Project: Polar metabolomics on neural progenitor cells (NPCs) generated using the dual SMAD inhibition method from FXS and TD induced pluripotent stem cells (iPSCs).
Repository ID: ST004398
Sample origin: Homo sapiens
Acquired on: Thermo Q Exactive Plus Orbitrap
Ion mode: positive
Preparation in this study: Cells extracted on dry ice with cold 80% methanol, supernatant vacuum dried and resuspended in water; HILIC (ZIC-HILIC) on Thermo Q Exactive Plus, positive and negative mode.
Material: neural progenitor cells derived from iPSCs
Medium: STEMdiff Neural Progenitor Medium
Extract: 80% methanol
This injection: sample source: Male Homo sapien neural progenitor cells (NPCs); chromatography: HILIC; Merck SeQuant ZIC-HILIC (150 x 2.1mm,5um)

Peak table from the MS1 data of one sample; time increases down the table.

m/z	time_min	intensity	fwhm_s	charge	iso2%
363.289	1.83	9.8e4	9	-	-
773.531	1.83	8.6e4	7	-	-
747.516	1.83	8.6e4	7	-	-
814.559	1.86	5.3e5	7	1	-
906.606	1.86	5.1e5	9	1	-
880.591	1.86	4.3e5	9	1	20
816.574	1.86	3.9e5	9	1	-
601.519	1.86	3.5e5	9	1	-
575.503	1.86	3.2e5	9	-	-
605.550	1.86	3.1e5	9	1	-
786.526	1.86	3.0e5	17	1	-
625.519	1.86	2.8e5	9	-	-
504.324	1.86	2.7e5	9	-	-
812.544	1.86	2.3e5	9	1	-
889.578	1.86	2.2e5	7	1	-
219.174	1.86	2.2e5	7	-	-
801.552	1.86	2.0e5	6	-	-
887.563	1.86	1.9e5	7	-	-
863.564	1.86	1.6e5	7	-	-
878.574	1.86	1.4e5	6	-	-
902.574	1.86	1.4e5	7	-	-
844.606	1.86	1.0e5	6	-	-
532.355	1.86	9.7e4	7	-	-
208.100	1.86	8.7e4	13	-	-
680.480	1.88	5.0e5	10	1	-
538.520	1.88	3.6e5	7	-	-
431.388	1.88	3.3e5	9	-	-
165.091	1.88	3.1e5	10	-	-
473.399	1.88	2.9e5	7	-	-
826.589	1.88	2.2e5	9	2	-
84.507	1.88	2.0e5	14	-	-
430.380	1.88	1.7e5	7	-	-
740.522	1.88	1.5e5	13	-	-
703.824	1.88	1.5e5	9	-	-
638.572	1.88	1.5e5	6	-	-
708.511	1.88	1.4e5	6	-	-
84.396	1.88	1.4e5	6	-	-
612.557	1.88	1.1e5	6	-	-
718.500	1.88	8.9e4	6	3	-
766.536	1.90	3.5e5	10	1	-
892.628	1.90	3.0e5	10	2	-
914.640	1.90	2.8e5	9	2	-
870.614	1.90	2.8e5	7	2	-
770.568	1.90	2.6e5	34	1	-
81.506	1.90	2.5e5	4	-	-
848.601	1.90	2.3e5	10	2	-
700.572	1.90	2.3e5	9	-	-
429.373	1.90	2.2e5	10	-	-
936.652	1.90	1.8e5	10	2	-
690.507	1.90	1.8e5	9	-	-
674.475	1.90	1.7e5	4	3	-
804.575	1.90	1.7e5	7	-	-
82.728	1.90	1.6e5	11	-	-
674.512	1.90	1.5e5	10	-	-
371.101	1.90	1.3e5	6	-	-
724.527	1.93	4.8e5	10	1	-
338.342	1.93	4.7e5	14	1	-
700.527	1.93	4.2e5	16	1	-
754.573	1.93	3.2e5	35	-	-
536.165	1.93	2.6e5	11	1	-
958.668	1.93	2.5e5	11	2	-
411.362	1.93	2.3e5	9	-	-
367.284	1.93	1.7e5	6	-	-
748.522	1.93	1.7e5	13	-	-
611.185	1.93	1.7e5	10	-	-
689.817	1.93	1.7e5	7	-	-
466.175	1.93	1.5e5	6	-	-
980.680	1.93	1.5e5	9	2	-
385.346	1.93	1.4e5	10	-	-
689.149	1.93	1.3e5	6	-	-
419.316	1.93	1.2e5	10	-	-
628.194	1.93	9.0e4	6	-	-
808.584	1.95	4.8e5	23	1	-
610.184	1.95	2.4e5	14	-	-
87.176	1.95	2.4e5	13	-	-
780.552	1.95	1.8e5	14	-	-
444.332	1.95	1.7e5	10	-	-
355.284	1.95	1.5e5	10	-	-
773.588	1.95	1.4e5	7	-	-
353.269	1.95	1.2e5	7	-	-
381.263	1.95	1.1e5	6	-	-
87.056	1.95	9.3e4	113	-	-
770.605	1.97	4.9e5	27	1	-
81.506	1.97	4.2e5	14	-	-
340.248	1.97	4.1e5	10	-	-
84.397	1.97	3.7e5	13	-	-
341.316	1.97	2.6e5	17	-	-
84.284	1.97	2.2e5	14	-	-
356.279	1.97	2.0e5	10	-	-
716.558	1.97	2.0e5	11	-	-
742.574	1.97	1.9e5	9	-	-
309.206	1.97	1.8e5	10	-	-
123.117	1.97	1.8e5	13	-	-
386.290	1.97	1.5e5	7	-	-
383.279	1.97	1.2e5	6	-	-
87.287	1.97	1.1e5	9	-	-
81.170	1.97	1.1e5	7	-	-
728.523	1.97	1.1e5	7	-	-
321.242	1.97	1.1e5	6	-	-
277.180	2.00	4.4e5	11	-	-
449.348	2.00	4.0e5	9	-	-
283.190	2.00	4.0e5	10	-	-
330.227	2.00	3.1e5	7	-	-
369.351	2.00	2.9e5	16	-	-
421.317	2.00	2.8e5	11	-	-
109.101	2.00	2.7e5	26	-	-
400.306	2.00	2.7e5	10	-	-
81.393	2.00	2.7e5	14	-	-
692.559	2.00	2.4e5	27	-	-
78.504	2.00	2.4e5	17	-	-
359.164	2.00	2.4e5	7	-	-
313.237	2.00	2.2e5	7	-	-
118.065	2.00	2.2e5	21	-	-
754.536	2.00	2.2e5	10	-	-
367.248	2.00	1.7e5	9	-	-
358.259	2.00	1.6e5	6	-	-
267.195	2.00	1.5e5	7	-	-
279.232	2.00	1.5e5	9	-	-
297.242	2.00	1.3e5	9	-	-
337.237	2.00	1.2e5	6	-	-
774.599	2.00	1.2e5	10	-	-
335.258	2.00	8.6e4	6	-	-
281.138	2.02	5.6e5	11	-	-
719.577	2.02	5.0e5	20	-	-
729.562	2.02	4.2e5	33	-	-
776.580	2.02	4.0e5	13	1	-
105.070	2.02	3.8e5	11	-	-
87.398	2.02	3.8e5	17	-	-
458.311	2.02	3.5e5	11	-	-
135.081	2.02	3.3e5	13	-	-
430.280	2.02	2.7e5	10	-	-
84.732	2.02	2.3e5	21	-	-
737.580	2.02	2.2e5	9	-	-
107.086	2.02	2.0e5	11	-	-
474.306	2.02	1.9e5	7	-	-
209.117	2.02	1.8e5	9	-	-
313.201	2.02	1.6e5	9	-	-
121.101	2.02	1.6e5	10	-	-
330.264	2.02	1.4e5	6	-	-
536.212	2.02	1.4e5	7	-	-
838.631	2.02	1.3e5	9	-	-
341.232	2.02	1.2e5	6	-	-
155.107	2.02	1.0e5	6	-	-
309.170	2.05	2.8e5	10	-	-
265.180	2.05	2.7e5	10	-	-
446.275	2.05	2.7e5	7	-	-
267.123	2.05	2.6e5	10	-	-
344.206	2.05	2.3e5	9	-	-
458.234	2.05	2.2e5	9	-	-
281.174	2.05	2.2e5	7	-	-
81.618	2.05	2.1e5	21	-	-
441.207	2.05	2.0e5	6	-	-
121.065	2.05	2.0e5	7	-	-
395.243	2.05	1.9e5	7	-	-
113.060	2.05	1.8e5	10	-	-
95.086	2.05	1.7e5	18	-	-
125.000	2.05	1.3e5	9	-	-
243.183	2.07	2.3e5	6	-	-
707.595	2.07	2.3e5	7	-	-
195.138	2.07	2.2e5	13	-	-
269.175	2.07	2.1e5	10	-	-
411.237	2.07	2.1e5	10	-	-
299.185	2.07	2.1e5	9	-	-
684.203	2.07	1.9e5	13	-	-
253.180	2.07	1.9e5	7	-	-
190.144	2.07	1.6e5	14	-	-
111.081	2.07	1.1e5	13	-	-
520.509	2.09	4.2e5	11	-	-
163.075	2.09	3.8e5	13	-	-
239.128	2.09	1.9e5	18	-	-
677.558	2.09	1.7e5	6	-	-
272.185	2.12	4.6e5	11	-	-
269.138	2.12	4.5e5	9	-	-
228.196	2.12	4.5e5	21	-	-
177.112	2.12	3.4e5	8	-	-
97.065	2.12	1.9e5	10	-	-
872.540	2.14	4.0e5	11	-	-
77.157	2.14	3.9e5	14	-	-
511.328	2.14	3.7e5	10	-	-
74.711	2.14	3.7e5	13	-	-
78.175	2.14	3.2e5	20	-	-
464.313	2.14	2.9e5	8	-	-
211.180	2.14	2.0e5	49	-	-
82.956	2.14	1.3e5	10	-	-
956.562	2.16	5.6e5	10	1	-
659.739	2.16	5.0e5	13	3	-
412.746	2.16	4.5e5	13	-	-
566.012	2.16	4.1e5	17	3	-
524.371	2.16	4.1e5	13	-	-
480.308	2.16	4.0e5	11	-	-
434.759	2.16	4.0e5	8	-	-
368.720	2.16	3.6e5	13	-	-
84.551	2.16	3.4e5	6	-	-
774.634	2.16	2.9e5	33	-	-
772.584	2.16	2.8e5	35	-	-
330.336	2.16	2.7e5	14	-	-
829.519	2.16	2.5e5	10	-	-
87.624	2.16	2.4e5	34	-	-
747.571	2.16	2.4e5	37	-	-
916.566	2.16	2.1e5	6	-	-
